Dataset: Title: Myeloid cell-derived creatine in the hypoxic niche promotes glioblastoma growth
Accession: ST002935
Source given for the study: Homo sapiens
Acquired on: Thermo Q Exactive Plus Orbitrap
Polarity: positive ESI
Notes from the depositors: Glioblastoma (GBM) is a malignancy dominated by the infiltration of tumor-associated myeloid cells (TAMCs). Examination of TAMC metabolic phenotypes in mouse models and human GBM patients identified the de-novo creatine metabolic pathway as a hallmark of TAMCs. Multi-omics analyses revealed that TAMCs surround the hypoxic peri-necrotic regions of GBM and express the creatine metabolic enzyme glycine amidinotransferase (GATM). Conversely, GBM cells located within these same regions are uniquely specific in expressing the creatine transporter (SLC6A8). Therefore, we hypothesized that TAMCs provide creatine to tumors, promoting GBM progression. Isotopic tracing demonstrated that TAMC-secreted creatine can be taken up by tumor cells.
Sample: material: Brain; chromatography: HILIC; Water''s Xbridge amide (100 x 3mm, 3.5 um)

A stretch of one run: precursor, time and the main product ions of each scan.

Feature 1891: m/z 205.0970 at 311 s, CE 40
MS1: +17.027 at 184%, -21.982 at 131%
strong (>30%): 84.0807 85.0842 116.0704 146.0598 169.0967 187.1076 188.0701 205.0960

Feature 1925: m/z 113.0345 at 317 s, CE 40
strong (>30%): 95.0603
weak (<5%): 113.0343

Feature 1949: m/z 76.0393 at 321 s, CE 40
strong (>30%): 58.0652 63.0237 71.1888 76.0392

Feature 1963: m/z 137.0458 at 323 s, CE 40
strong (>30%): 95.0602 137.0460
medium (5-30%): 96.0683

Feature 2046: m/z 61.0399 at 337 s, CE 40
strong (>30%): 61.0398
weak (<5%): 55.4173

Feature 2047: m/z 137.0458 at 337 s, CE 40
strong (>30%): 95.0603 96.0683 137.0457

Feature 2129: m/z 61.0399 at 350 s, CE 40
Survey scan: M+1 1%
strong (>30%): 61.0399
weak (<5%): 55.0227

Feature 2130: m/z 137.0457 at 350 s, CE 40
strong (>30%): 137.0458
medium (5-30%): 95.0602
weak (<5%): 111.0692

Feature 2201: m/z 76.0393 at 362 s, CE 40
strong (>30%): 58.0654 61.3087 76.0392

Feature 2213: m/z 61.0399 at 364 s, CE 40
strong (>30%): 61.0399
weak (<5%): 54.2978 56.2443

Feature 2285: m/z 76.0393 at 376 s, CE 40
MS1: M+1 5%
strong (>30%): 52.4866 56.0496 58.0654 73.8348 74.3962 76.0391

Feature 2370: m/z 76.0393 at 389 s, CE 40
strong (>30%): 58.0653 76.0392
medium (5-30%): 53.3554 67.7895

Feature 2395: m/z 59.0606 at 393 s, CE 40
strong (>30%): 50.2855

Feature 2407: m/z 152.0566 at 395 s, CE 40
strong (>30%): 59.5826 64.1050 76.2171 89.7316 96.5775 106.9927 111.6715 135.6406

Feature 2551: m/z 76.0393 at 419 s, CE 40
strong (>30%): 58.0652 76.0392
medium (5-30%): 50.0183 50.2980 56.1192

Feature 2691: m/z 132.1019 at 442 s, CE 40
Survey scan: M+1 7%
strong (>30%): 86.0964

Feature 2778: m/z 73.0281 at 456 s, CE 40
strong (>30%): 51.2628 56.0498 68.9875

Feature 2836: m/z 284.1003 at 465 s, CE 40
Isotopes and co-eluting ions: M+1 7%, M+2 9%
strong (>30%): 65.3876 65.6975 68.4484 70.5394 75.3454 75.3790 83.3398 91.8223 111.2818 193.8829 215.0937

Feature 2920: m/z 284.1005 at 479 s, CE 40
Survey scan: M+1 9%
strong (>30%): 70.0650 95.0601 96.0202 104.9051 110.0716 156.0771 191.8411 208.1374 220.1079 232.8924

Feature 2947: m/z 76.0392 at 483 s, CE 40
strong (>30%): 58.0653 76.0392
medium (5-30%): 57.0522 58.6297

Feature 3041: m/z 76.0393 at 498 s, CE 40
strong (>30%): 58.0654 63.4116 76.0392
medium (5-30%): 58.1160

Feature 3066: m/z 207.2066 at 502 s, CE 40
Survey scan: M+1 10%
strong (>30%): 104.1069

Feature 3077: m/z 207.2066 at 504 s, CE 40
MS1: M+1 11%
strong (>30%): 104.1069 105.1102

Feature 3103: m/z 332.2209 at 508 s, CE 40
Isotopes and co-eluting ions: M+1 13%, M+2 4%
strong (>30%): 104.1069

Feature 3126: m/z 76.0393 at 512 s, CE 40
strong (>30%): 58.0655 76.0392
medium (5-30%): 58.0679 74.4265

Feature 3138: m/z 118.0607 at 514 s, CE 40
strong (>30%): 72.0808
medium (5-30%): 55.0546

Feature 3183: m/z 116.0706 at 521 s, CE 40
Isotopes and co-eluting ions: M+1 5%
strong (>30%): 70.0652
medium (5-30%): 116.0706

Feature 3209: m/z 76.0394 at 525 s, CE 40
strong (>30%): 58.0654
medium (5-30%): 65.6244 76.0392

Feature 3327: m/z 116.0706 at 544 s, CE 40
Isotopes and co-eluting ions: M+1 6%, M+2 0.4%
strong (>30%): 70.0652
medium (5-30%): 116.0705

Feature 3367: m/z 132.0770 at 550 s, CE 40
strong (>30%): 86.0964
weak (<5%): 69.0700

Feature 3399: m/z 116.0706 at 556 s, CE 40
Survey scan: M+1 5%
strong (>30%): 70.0652
medium (5-30%): 116.0705

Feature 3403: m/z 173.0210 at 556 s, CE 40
strong (>30%): 86.0964
medium (5-30%): 132.1018
weak (<5%): 69.0699 98.9841

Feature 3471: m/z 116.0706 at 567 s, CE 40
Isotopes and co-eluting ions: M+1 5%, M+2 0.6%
strong (>30%): 70.0652
medium (5-30%): 116.0706

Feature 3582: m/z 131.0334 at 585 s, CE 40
strong (>30%): 90.0549

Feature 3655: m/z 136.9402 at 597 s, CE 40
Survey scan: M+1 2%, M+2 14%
strong (>30%): 51.5211 53.0951 56.9377 73.4230 106.4201

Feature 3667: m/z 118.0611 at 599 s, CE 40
strong (>30%): 72.0808
medium (5-30%): 55.0545

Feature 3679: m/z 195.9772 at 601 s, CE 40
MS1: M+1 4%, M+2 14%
strong (>30%): 94.9296 151.9510
medium (5-30%): 61.4561 72.0487 94.2115 102.5940 131.6625 131.6893 165.6749

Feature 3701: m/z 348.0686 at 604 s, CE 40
strong (>30%): 151.9509
medium (5-30%): 136.9401

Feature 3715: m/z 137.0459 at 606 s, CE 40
strong (>30%): 60.8169 72.7904 78.9905 80.3001 87.2744

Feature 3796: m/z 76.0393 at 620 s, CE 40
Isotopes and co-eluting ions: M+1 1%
strong (>30%): 69.1032 71.9288 76.0390
medium (5-30%): 58.7382

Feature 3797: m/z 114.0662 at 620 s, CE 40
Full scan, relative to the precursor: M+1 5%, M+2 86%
strong (>30%): 114.0661
medium (5-30%): 86.0711

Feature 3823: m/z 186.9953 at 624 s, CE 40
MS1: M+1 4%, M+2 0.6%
strong (>30%): 104.9922
weak (<5%): 58.6592 64.6670 69.5643 71.4181 76.1852 134.4072

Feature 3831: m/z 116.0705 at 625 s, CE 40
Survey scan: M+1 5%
strong (>30%): 70.0652
medium (5-30%): 116.0705

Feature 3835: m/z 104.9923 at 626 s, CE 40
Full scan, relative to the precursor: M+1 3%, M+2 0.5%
strong (>30%): 56.4734 64.0161 81.5136 88.0474 98.5044

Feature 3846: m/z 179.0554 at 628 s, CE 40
strong (>30%): 134.0407
medium (5-30%): 57.0746 76.9021 96.9224 97.8662 137.8259

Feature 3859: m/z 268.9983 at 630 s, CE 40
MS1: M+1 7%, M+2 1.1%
strong (>30%): 104.9922

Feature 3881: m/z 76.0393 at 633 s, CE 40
strong (>30%): 76.0391
medium (5-30%): 59.9394 63.4351

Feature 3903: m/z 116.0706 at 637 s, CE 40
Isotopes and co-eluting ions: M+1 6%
strong (>30%): 70.0652
medium (5-30%): 116.0705

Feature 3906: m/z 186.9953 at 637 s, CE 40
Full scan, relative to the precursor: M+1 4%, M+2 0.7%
strong (>30%): 104.9922
weak (<5%): 50.6538 53.8788 67.4655 80.7740 156.6043 172.6183

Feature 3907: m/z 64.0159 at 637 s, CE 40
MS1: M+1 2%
strong (>30%): 50.2394 57.1289

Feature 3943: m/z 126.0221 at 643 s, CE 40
strong (>30%): 81.0448 84.9110 99.0550 108.0442 111.9628

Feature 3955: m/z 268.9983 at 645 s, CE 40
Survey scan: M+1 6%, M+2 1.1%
strong (>30%): 104.9923

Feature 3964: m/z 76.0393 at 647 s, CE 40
strong (>30%): 58.0653 76.0392
medium (5-30%): 54.2070 65.3289

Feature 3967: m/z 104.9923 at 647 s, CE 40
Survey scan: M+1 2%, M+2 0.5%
strong (>30%): 52.7230 53.8222 63.1742 64.0158 88.8241 96.1113

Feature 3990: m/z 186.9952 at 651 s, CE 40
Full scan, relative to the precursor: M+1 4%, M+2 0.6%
strong (>30%): 104.9922
weak (<5%): 80.0172 83.2108 153.7166 180.0695

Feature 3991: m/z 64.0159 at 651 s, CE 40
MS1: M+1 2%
strong (>30%): 50.0054 51.5111 53.5545 59.7183 62.1290

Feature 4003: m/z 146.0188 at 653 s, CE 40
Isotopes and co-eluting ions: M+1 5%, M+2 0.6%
strong (>30%): 104.9922
medium (5-30%): 53.7902 53.7987 56.1092 60.1357 78.6996 88.4365 97.8385 101.8937 143.0327

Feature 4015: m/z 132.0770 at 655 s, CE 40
strong (>30%): 86.0963
weak (<5%): 69.0700

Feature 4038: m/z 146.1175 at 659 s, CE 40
strong (>30%): 104.9922
medium (5-30%): 61.6549 74.2860 78.4589 114.7221

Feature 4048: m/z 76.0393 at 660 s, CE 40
strong (>30%): 76.0393
medium (5-30%): 54.4342 58.0654 67.7891

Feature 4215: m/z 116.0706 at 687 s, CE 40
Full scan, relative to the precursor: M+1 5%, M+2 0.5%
strong (>30%): 70.0652
medium (5-30%): 116.0706

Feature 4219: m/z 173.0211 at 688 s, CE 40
strong (>30%): 86.0964
medium (5-30%): 98.9841 132.1018
weak (<5%): 69.0699

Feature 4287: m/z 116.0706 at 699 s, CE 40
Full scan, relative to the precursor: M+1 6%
strong (>30%): 70.0651
medium (5-30%): 116.0705

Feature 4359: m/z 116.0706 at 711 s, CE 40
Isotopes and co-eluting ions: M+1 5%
strong (>30%): 70.0652 116.0706

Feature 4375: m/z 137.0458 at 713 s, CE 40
strong (>30%): 137.0458
weak (<5%): 119.0360

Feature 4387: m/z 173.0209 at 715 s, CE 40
strong (>30%): 86.0964
medium (5-30%): 98.9841 132.1018

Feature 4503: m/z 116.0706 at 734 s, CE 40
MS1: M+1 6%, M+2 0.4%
strong (>30%): 70.0652 116.0706

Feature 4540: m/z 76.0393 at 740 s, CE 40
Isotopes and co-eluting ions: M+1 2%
strong (>30%): 58.0653 76.0392
medium (5-30%): 51.7922 59.5719 64.2414 72.5981

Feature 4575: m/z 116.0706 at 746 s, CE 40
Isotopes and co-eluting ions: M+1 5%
strong (>30%): 70.0652
medium (5-30%): 116.0706

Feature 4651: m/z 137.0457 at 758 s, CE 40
strong (>30%): 137.0457
weak (<5%): 119.0353

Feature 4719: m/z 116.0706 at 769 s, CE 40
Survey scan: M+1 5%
strong (>30%): 70.0652
medium (5-30%): 116.0706

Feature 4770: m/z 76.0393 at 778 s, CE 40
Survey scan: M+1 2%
strong (>30%): 76.0393
medium (5-30%): 52.9506 53.2036 55.1083 62.1817 74.1373

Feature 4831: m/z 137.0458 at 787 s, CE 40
strong (>30%): 137.0459
weak (<5%): 87.9667 119.0356

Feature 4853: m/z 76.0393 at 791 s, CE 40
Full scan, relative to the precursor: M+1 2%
strong (>30%): 58.0653 76.0393
medium (5-30%): 52.4449 55.9536 68.4607 71.5656
